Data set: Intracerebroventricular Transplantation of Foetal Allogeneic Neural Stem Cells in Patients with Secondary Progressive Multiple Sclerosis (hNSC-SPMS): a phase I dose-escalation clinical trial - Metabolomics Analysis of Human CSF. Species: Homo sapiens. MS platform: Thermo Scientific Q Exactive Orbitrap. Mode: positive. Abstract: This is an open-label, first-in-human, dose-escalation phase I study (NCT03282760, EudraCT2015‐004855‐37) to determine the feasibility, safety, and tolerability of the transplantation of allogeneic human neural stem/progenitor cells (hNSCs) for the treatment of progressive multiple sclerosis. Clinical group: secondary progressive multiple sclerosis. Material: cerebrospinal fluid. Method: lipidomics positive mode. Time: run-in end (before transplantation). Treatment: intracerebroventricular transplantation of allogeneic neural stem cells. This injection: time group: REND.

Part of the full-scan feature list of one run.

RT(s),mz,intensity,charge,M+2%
22,620.9717,2.0e6,1,-
22,202.9693,1.6e6,-,-
22,313.0245,1.5e6,1,-
22,350.9182,1.5e6,-,-
22,702.9745,1.4e6,-,-
22,559.0338,1.1e6,1,-
22,559.1312,1.0e6,-,-
22,366.9753,1.0e6,-,-
22,784.9774,8.0e5,-,-
22,477.0309,8.0e5,-,-
22,308.9909,7.4e5,-,-
22,408.8768,6.9e5,-,-
22,144.9848,6.9e5,-,-
22,308.9334,6.6e5,-,-
22,516.9213,6.3e5,-,-
22,144.9274,5.9e5,-,-
22,641.0366,5.7e5,-,-
22,434.9181,5.7e5,-,-
22,270.9121,5.4e5,-,-
22,254.1725,5.1e5,-,-
22,414.9550,5.1e5,-,-
22,146.0189,5.0e5,-,-
22,866.9804,4.4e5,-,-
22,308.9077,4.3e5,-,-
22,242.9618,4.3e5,-,-
22,390.9105,4.2e5,-,-
22,352.9150,4.1e5,-,-
22,723.0395,3.7e5,-,-
22,472.9140,3.6e5,-,-
22,620.8886,3.2e5,-,-
24,339.0541,1.9e6,-,-
24,250.9489,1.1e6,-,-
24,332.9519,7.3e5,-,-
24,233.0784,6.2e5,-,-
24,316.9206,5.7e5,-,-
24,398.9238,4.6e5,-,-
24,265.0354,4.6e5,-,-
24,496.9579,4.6e5,-,-
24,355.0282,3.4e5,-,-
24,480.9271,3.2e5,-,-
